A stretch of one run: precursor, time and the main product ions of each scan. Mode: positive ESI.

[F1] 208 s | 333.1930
70.0682 <184>
84.0838 <208>
86.0991 <271>
110.0740 <999>
120.0831 <211>
129.1050 <740>
176.1217 <383>
181.0645 <173>
226.1228 <194>
263.1440 <403>

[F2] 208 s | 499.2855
86.0989 <296>
110.0739 <380>
129.1049 <349>
131.1209 <303>
244.1334 <253>
263.1436 <999>
264.1470 <175>
400.2044 <184>
466.2847 <194>
494.2813 <237>

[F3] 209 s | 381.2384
70.0704 <316>
86.0999 <306>
110.0743 <724>
112.0885 <149>
115.0892 <159>
129.1058 <386>
183.1527 <157>
226.1220 <165>
231.1283 <999>
251.1611 <148>

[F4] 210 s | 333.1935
70.0683 <211>
84.0472 <187>
84.0836 <212>
86.0991 <290>
110.0739 <999>
120.0835 <183>
129.1049 <680>
176.1218 <361>
226.1232 <183>
263.1437 <261>

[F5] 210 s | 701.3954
185.1685 <636>
213.1642 <727>
244.0973 <999>
246.1492 <408>
327.2086 <704>
357.1832 <333>
359.1268 <565>
456.2542 <478>
472.2125 <367>
701.3952 <652>

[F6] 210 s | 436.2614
86.0996 <646>
175.1233 <999>
183.1166 <437>
200.1431 <303>
211.1125 <245>
216.1028 <269>
228.1404 <214>
244.0976 <707>
271.1826 <229>
288.2087 <432>

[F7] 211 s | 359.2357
86.0989 <464>
110.0267 <100>
113.1101 <95>
132.1046 <173>
138.0940 <199>
141.1053 <539>
155.1209 <861>
166.0903 <140>
183.1167 <490>
200.1427 <999>

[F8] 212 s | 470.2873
84.0464 <342>
102.0583 <247>
110.0740 <726>
115.0897 <361>
132.1050 <300>
226.1231 <376>
231.1276 <999>
246.1693 <370>
251.1615 <377>
365.2372 <249>

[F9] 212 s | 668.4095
183.1529 <238>
211.1478 <299>
248.1286 <121>
308.2035 <169>
409.2517 <83>
421.2895 <86>
458.2703 <225>
555.3232 <999>
556.3255 <317>
668.4081 <562>

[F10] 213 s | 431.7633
84.0836 <196>
86.0996 <221>
115.0894 <213>
129.1050 <999>
136.0790 <276>
198.1281 <285>
226.1229 <975>
248.1652 <213>
264.1410 <263>
389.1907 <423>

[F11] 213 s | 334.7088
84.0473 <351>
86.0992 <522>
126.0580 <441>
130.0532 <999>
147.0794 <337>
183.1535 <804>
195.1166 <386>
211.1489 <624>
294.1860 <347>
308.2040 <420>

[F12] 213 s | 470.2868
70.0682 <357>
110.0747 <999>
115.0898 <360>
129.1052 <505>
132.1048 <324>
183.1543 <309>
217.1376 <368>
226.1233 <490>
231.1283 <947>
251.1603 <419>

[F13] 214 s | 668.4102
183.1539 <266>
211.1484 <314>
248.1293 <142>
308.2033 <185>
421.2874 <90>
458.2686 <240>
522.3382 <76>
555.3237 <999>
556.3277 <315>
668.4097 <624>

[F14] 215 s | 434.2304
70.0682 <248>
84.0838 <222>
110.0740 <999>
120.0830 <141>
129.1052 <975>
166.0652 <141>
176.1224 <269>
226.1231 <287>
263.1443 <735>
264.1469 <142>

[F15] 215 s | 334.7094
70.0683 <357>
84.0469 <374>
86.0991 <456>
126.0576 <351>
130.0529 <999>
147.0793 <341>
183.1534 <769>
195.1174 <420>
211.1484 <507>
308.2032 <370>

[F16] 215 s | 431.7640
70.0689 <215>
84.0839 <200>
110.0738 <930>
120.0838 <142>
129.1054 <999>
166.0648 <126>
176.1229 <342>
226.1233 <283>
263.1444 <747>
337.1577 <158>

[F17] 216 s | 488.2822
86.0994 <296>
102.0580 <233>
181.0650 <288>
199.0759 <490>
200.1441 <253>
216.1031 <365>
226.0873 <803>
244.0981 <999>
245.1918 <226>
294.1515 <553>

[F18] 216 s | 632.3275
102.0576 <271>
132.1055 <234>
197.1341 <399>
215.1439 <999>
225.1286 <273>
241.0876 <209>
243.1396 <903>
259.0990 <379>
354.1742 <290>
372.1851 <406>

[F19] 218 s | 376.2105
84.0474 <456>
84.0838 <211>
86.0994 <414>
110.0742 <999>
129.1055 <666>
176.1224 <281>
197.1332 <415>
226.1242 <204>
231.1297 <188>
263.1449 <564>

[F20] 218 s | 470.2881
86.0999 <413>
110.0741 <942>
115.0900 <406>
129.1054 <556>
157.1377 <382>
226.1240 <986>
231.1291 <999>
246.1690 <393>
251.1618 <451>
389.1913 <420>

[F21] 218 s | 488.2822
86.0999 <420>
102.0585 <241>
181.0659 <257>
185.1683 <335>
199.0768 <520>
200.1447 <312>
216.1042 <349>
226.0874 <571>
244.0981 <999>
294.1520 <573>

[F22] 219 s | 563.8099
101.0743 <145>
110.0747 <227>
129.1056 <244>
197.1339 <231>
215.1440 <720>
263.1451 <999>
264.1472 <167>
400.2064 <171>
554.8076 <144>
563.8108 <212>

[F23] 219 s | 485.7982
72.0841 <265>
86.0995 <649>
175.1231 <752>
185.1694 <999>
200.1438 <269>
216.1022 <311>
228.1390 <300>
244.0981 <875>
288.2092 <257>
358.1440 <418>

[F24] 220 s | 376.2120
70.0679 <304>
84.0479 <377>
86.0993 <349>
110.0743 <999>
120.0840 <991>
129.1053 <893>
215.1442 <387>
226.1608 <252>
231.1294 <631>
263.1442 <237>

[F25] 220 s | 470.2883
84.0476 <314>
86.0995 <383>
110.0736 <776>
115.0885 <350>
129.1060 <361>
132.1052 <376>
226.1233 <580>
231.1294 <999>
246.1689 <348>
251.1613 <479>

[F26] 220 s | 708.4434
213.1282 <754>
296.2033 <181>
298.1826 <568>
369.2579 <161>
397.2538 <928>
398.2564 <226>
468.3283 <151>
496.3237 <999>
497.3272 <296>
708.4438 <212>

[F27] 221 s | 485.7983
72.0839 <225>
86.0994 <669>
175.1237 <707>
185.1691 <999>
200.1453 <220>
216.1035 <357>
228.1410 <265>
244.0986 <838>
288.2102 <271>
358.1449 <404>

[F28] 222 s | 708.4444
197.1332 <182>
213.1284 <795>
296.2054 <180>
298.1831 <602>
397.2535 <961>
398.2561 <217>
468.3285 <187>
496.3234 <999>
497.3272 <306>
708.4443 <198>

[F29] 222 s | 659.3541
171.1167 <48>
217.1384 <190>
245.1193 <999>
246.1234 <136>
268.1720 <107>
392.1925 <76>
415.2430 <42>
489.2449 <206>
490.2456 <50>

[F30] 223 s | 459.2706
70.0686 <146>
98.0627 <64>
126.0589 <90>
169.1381 <262>
197.1338 <178>
244.1344 <65>
263.1453 <999>
264.1489 <160>
360.2000 <728>
361.2036 <196>

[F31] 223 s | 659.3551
217.1386 <194>
245.1194 <999>
246.1237 <126>
268.1722 <115>
387.2470 <46>
392.1895 <59>
415.2426 <44>
489.2478 <181>
490.2492 <61>

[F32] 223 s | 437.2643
70.0688 <70>
86.1001 <62>
98.0636 <51>
126.0578 <81>
183.1542 <253>
211.1494 <180>
229.1605 <982>
230.1632 <99>
326.2149 <999>
327.2188 <113>

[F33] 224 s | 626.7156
201.1276 <194>
226.1237 <226>
231.1296 <192>
355.1711 <282>
384.1988 <234>
519.3255 <294>
549.6564 <366>
549.9925 <434>
623.0472 <999>
624.0471 <808>

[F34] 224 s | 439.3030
70.0688 <119>
86.0998 <75>
98.0635 <66>
126.0585 <81>
183.1544 <205>
211.1495 <155>
229.1607 <999>
230.1632 <129>
326.2161 <783>
327.2190 <162>

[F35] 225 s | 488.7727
70.0687 <243>
116.0740 <999>
120.0845 <839>
129.1064 <341>
169.1382 <312>
217.1394 <220>
226.1607 <685>
227.1085 <671>
373.2338 <217>
389.2278 <296>

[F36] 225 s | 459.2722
70.0689 <116>
126.0581 <113>
169.1382 <303>
195.1173 <60>
197.1339 <196>
263.1461 <999>
264.1492 <178>
348.1992 <169>
360.2010 <815>
361.2051 <173>

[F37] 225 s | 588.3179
166.0912 <302>
169.1384 <897>
181.1014 <142>
197.1338 <665>
209.0978 <245>
263.1456 <999>
264.1483 <148>
326.1793 <570>
327.1815 <119>
588.3190 <247>

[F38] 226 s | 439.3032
70.0687 <127>
86.0999 <77>
98.0637 <68>
126.0585 <90>
183.1544 <192>
211.1497 <144>
229.1609 <999>
230.1641 <134>
326.2162 <743>
327.2192 <146>

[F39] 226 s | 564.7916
110.0744 <542>
120.0840 <429>
136.0785 <999>
155.0871 <408>
217.1390 <746>
233.1342 <611>
261.1312 <492>
337.2318 <388>
357.1620 <605>
361.1944 <417>

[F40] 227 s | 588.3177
70.0689 <140>
166.0919 <357>
169.1384 <943>
181.1022 <189>
197.1349 <999>
209.0980 <221>
263.1458 <991>
264.1476 <157>
326.1786 <633>
588.3197 <206>

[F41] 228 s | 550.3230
86.0997 <180>
175.1241 <281>
183.1178 <337>
201.1289 <999>
202.1321 <115>
228.1404 <163>
229.1248 <238>
244.0993 <216>
288.2109 <115>
515.3451 <203>

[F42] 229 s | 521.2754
110.0747 <631>
120.0844 <397>
136.0797 <999>
155.0858 <470>
183.1551 <270>
217.1393 <745>
233.1355 <367>
261.1302 <360>
270.1272 <889>
337.2322 <359>

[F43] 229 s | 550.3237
86.1000 <325>
175.1250 <244>
183.1181 <323>
200.1451 <326>
201.1282 <906>
229.1231 <188>
229.1608 <640>
244.0995 <194>
326.2148 <999>
515.3438 <212>

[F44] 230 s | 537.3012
70.0681 <237>
116.0747 <548>
129.1059 <265>
169.1383 <314>
217.1404 <999>
226.1619 <692>
227.1093 <464>
245.1335 <266>
326.1779 <238>
389.2287 <371>

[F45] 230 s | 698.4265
226.1251 <235>
339.2121 <145>
355.1713 <398>
454.2422 <248>
468.2579 <412>
539.3333 <130>
567.3285 <349>
568.3285 <123>
585.3398 <288>
698.4268 <999>

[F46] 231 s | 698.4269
183.1544 <150>
211.1501 <172>
226.1252 <355>
339.2121 <188>
355.1710 <579>
454.2422 <313>
468.2582 <491>
567.3286 <380>
585.3399 <347>
698.4268 <999>

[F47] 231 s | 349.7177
70.0689 <221>
86.0996 <456>
101.0750 <183>
115.0900 <359>
132.1062 <262>
183.1554 <259>
198.1291 <488>
211.1503 <279>
226.1246 <999>
339.2121 <220>

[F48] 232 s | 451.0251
70.0686 <145>
84.0844 <213>
125.0741 <158>
127.0905 <195>
129.1060 <999>
159.0968 <228>
226.1613 <170>
256.1521 <312>
279.1415 <309>
284.1466 <356>

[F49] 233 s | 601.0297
84.0847 <90>
127.0903 <183>
129.1063 <999>
175.0950 <176>
226.1627 <165>
256.1544 <186>
279.1413 <870>
280.1440 <117>
284.1473 <287>
397.2347 <174>

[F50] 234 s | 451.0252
84.0850 <213>
125.0767 <129>
127.0892 <154>
129.1062 <999>
159.0959 <162>
226.1619 <153>
256.1522 <342>
279.1410 <258>
284.1472 <317>
285.1490 <103>

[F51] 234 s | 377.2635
70.0691 <300>
84.0477 <324>
86.0999 <470>
110.0750 <747>
115.0903 <288>
129.1068 <299>
183.1556 <297>
197.1328 <252>
231.1310 <999>
253.1731 <256>

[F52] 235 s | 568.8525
129.1062 <118>
213.0907 <178>
226.1269 <379>
229.1623 <186>
230.1207 <999>
231.1224 <109>
326.2166 <211>
339.2135 <246>
468.2596 <305>
469.2597 <104>

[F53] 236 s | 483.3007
70.0689 <169>
86.1003 <115>
183.1547 <357>
211.1507 <320>
215.1454 <999>
216.1493 <115>
308.2054 <226>
391.2436 <129>
409.2560 <179>
426.2844 <99>

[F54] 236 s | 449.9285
120.0846 <870>
129.1063 <999>
141.1077 <238>
143.1228 <282>
186.1290 <397>
199.1126 <559>
217.1404 <846>
227.1092 <882>
245.1358 <346>
326.1802 <274>

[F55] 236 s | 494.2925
70.0689 <367>
86.1008 <298>
183.1531 <511>
211.1514 <253>
215.1458 <522>
229.1609 <392>
326.2177 <340>
389.2191 <437>
437.7484 <999>
438.2512 <578>

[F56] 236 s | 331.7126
86.1003 <494>
120.0849 <423>
141.1066 <678>
155.1227 <356>
166.0915 <345>
175.1249 <562>
253.1733 <585>
288.2116 <999>
305.1694 <661>
322.1968 <914>

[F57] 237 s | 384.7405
70.0691 <198>
84.0847 <228>
110.0746 <309>
112.0912 <155>
129.1068 <579>
136.0798 <999>
181.1367 <173>
183.1557 <326>
231.1296 <357>
239.1543 <307>

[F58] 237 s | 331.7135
86.1002 <644>
113.1112 <367>
120.0852 <510>
141.1070 <750>
155.1234 <385>
175.1250 <690>
253.1740 <635>
288.2122 <999>
305.1706 <713>
322.1976 <886>

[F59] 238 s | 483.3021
70.0691 <145>
183.1551 <274>
211.1506 <292>
215.1460 <999>
216.1493 <129>
294.1909 <85>
308.2074 <185>
312.2021 <96>
391.2465 <136>
409.2585 <130>

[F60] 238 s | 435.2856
70.0692 <161>
86.0983 <139>
126.0600 <67>
183.1559 <185>
211.1499 <129>
229.1625 <999>
253.1743 <129>
288.2137 <146>
326.2181 <747>
435.2802 <130>

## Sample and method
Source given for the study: food metagenome
Instrument: maXis
Material: Cheese_cow_semi_hard_or_soft
Method: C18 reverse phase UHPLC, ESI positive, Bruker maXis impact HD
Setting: solid material, frozen
Extract: ethanol-water (19:1)
Study: GFOP - Food - Beverage - Data set 1
MassIVE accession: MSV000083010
